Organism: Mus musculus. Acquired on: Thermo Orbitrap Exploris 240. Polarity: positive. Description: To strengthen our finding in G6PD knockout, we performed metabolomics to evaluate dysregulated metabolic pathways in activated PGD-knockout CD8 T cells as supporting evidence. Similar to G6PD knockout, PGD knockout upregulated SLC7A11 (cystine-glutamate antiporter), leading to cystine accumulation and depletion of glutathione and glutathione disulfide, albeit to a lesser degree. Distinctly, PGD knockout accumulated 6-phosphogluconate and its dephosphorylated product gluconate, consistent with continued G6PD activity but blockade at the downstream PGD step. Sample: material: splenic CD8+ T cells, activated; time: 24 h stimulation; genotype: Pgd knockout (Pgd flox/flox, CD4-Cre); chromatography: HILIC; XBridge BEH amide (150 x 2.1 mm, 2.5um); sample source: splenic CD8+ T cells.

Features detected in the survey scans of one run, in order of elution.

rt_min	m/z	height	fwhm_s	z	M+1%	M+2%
2.30	707.310	2.0e5	6	-	-	-
2.30	692.299	1.9e5	10	-	-	-
2.30	891.279	1.7e5	5	1	69	55
2.30	695.360	1.7e5	4	-	-	-
2.30	663.285	1.7e5	5	-	-	-
2.30	386.327	1.6e5	4	-	-	-
2.30	878.283	1.4e5	6	-	-	-
2.30	327.232	1.4e5	7	-	-	-
2.30	693.331	1.3e5	6	-	-	-
2.30	879.284	1.3e5	6	1	65	-
2.30	658.293	1.2e5	5	-	-	-
2.30	744.469	1.0e5	5	-	-	-
2.30	257.179	9.5e4	15	-	-	-
2.30	369.352	8.7e4	4	-	-	-
2.30	965.298	7.8e4	6	1	88	70
2.30	679.279	6.9e4	4	-	-	-
2.30	790.249	6.3e4	5	-	-	-
2.30	737.358	6.0e4	4	-	-	-
2.30	750.523	5.6e4	5	-	-	-
2.30	243.133	5.0e4	8	-	-	-
2.30	735.342	5.0e4	4	-	-	-
2.32	501.336	5.3e5	5	1	23	-
2.32	353.048	5.3e5	6	1	18	-
2.32	730.246	3.2e5	6	1	65	41
2.32	688.268	2.1e5	6	1	32	-
2.32	642.212	2.1e5	7	1	55	37
2.32	743.242	2.0e5	5	1	63	37
2.32	817.260	2.0e5	5	1	69	49
2.32	274.183	1.9e5	4	-	-	-
2.32	449.149	1.7e5	4	-	-	-
2.32	670.469	1.6e5	7	1	51	-
2.32	542.196	1.6e5	4	-	-	-
2.32	672.274	1.5e5	8	-	-	-
2.32	648.274	1.4e5	7	-	-	-
2.32	698.500	1.4e5	6	1	49	-
2.32	716.230	1.3e5	5	1	61	-
2.32	484.309	1.2e5	4	-	-	-
2.32	690.283	1.1e5	5	-	-	-
2.32	928.228	1.1e5	5	1	90	79
2.32	794.549	8.5e4	6	1	61	-
2.32	712.471	8.1e4	6	-	-	-
2.32	801.572	7.8e4	7	-	-	-
2.33	656.227	4.0e5	6	1	57	35
2.33	568.193	2.9e5	6	1	46	-
2.33	819.581	2.7e5	8	1	55	-
2.33	611.170	1.9e5	6	-	-	-
2.33	669.223	1.7e5	6	-	-	-
2.33	637.306	1.7e5	6	-	-	-
2.33	685.437	1.6e5	7	1	46	-
2.33	624.419	1.4e5	5	-	-	-
2.33	586.440	1.4e5	6	-	-	-
2.33	559.395	1.3e5	7	-	-	-
2.33	696.476	1.2e5	7	1	43	-
2.33	536.166	1.2e5	12	-	-	-
2.33	475.298	9.0e4	6	-	-	-
2.33	472.452	8.9e4	6	-	-	-
2.33	480.405	8.7e4	4	-	-	-
2.33	520.434	8.7e4	4	-	-	-
2.33	607.393	8.6e4	6	-	-	-
2.33	552.198	8.3e4	4	-	-	-
2.33	779.214	7.7e4	4	-	-	-
2.33	719.273	6.8e4	5	-	-	-
2.33	135.101	6.1e4	13	-	-	-
2.33	460.415	5.7e4	6	-	-	-
2.33	170.122	5.2e4	5	-	-	-
2.35	379.355	6.8e5	6	1	19	-
2.35	537.150	6.8e5	5	1	40	24
2.35	299.258	6.8e5	6	1	16	-
2.35	464.374	6.5e5	5	1	30	-
2.35	167.034	6.3e5	7	-	-	-
2.35	393.370	6.3e5	7	1	21	-
2.35	548.302	6.1e5	5	1	39	-
2.35	582.208	5.9e5	5	1	46	22
2.35	490.390	5.7e5	6	1	39	-
2.35	499.334	4.8e5	7	1	35	-
2.35	413.267	4.6e5	6	1	24	-
2.35	442.354	3.4e5	6	1	24	-
2.35	396.420	3.4e5	6	1	25	-
2.35	531.275	3.1e5	6	1	40	-
2.35	516.361	3.1e5	5	1	36	-
2.35	490.345	2.8e5	5	-	-	-
2.35	424.452	2.6e5	7	1	30	-
2.35	546.400	2.3e5	7	-	-	-
2.35	494.174	2.2e5	6	-	-	-
2.35	554.440	2.2e5	6	1	32	-
2.35	260.168	2.2e5	5	-	-	-
2.35	479.444	2.1e5	6	-	-	-
2.35	382.405	2.0e5	5	-	-	-
2.35	704.196	1.8e5	5	-	-	-
2.35	261.148	1.7e5	6	-	-	-
2.35	576.333	1.7e5	4	-	-	-
2.35	537.486	1.7e5	6	-	-	-
2.35	410.436	1.4e5	6	-	-	-
2.35	477.428	1.4e5	6	-	-	-
2.35	501.350	1.3e5	6	-	-	-
2.35	595.203	1.3e5	5	-	-	-
2.35	491.444	1.2e5	6	-	-	-
2.35	544.392	1.2e5	4	-	-	-
2.35	460.364	1.0e5	6	-	-	-
2.35	515.329	1.0e5	5	-	-	-
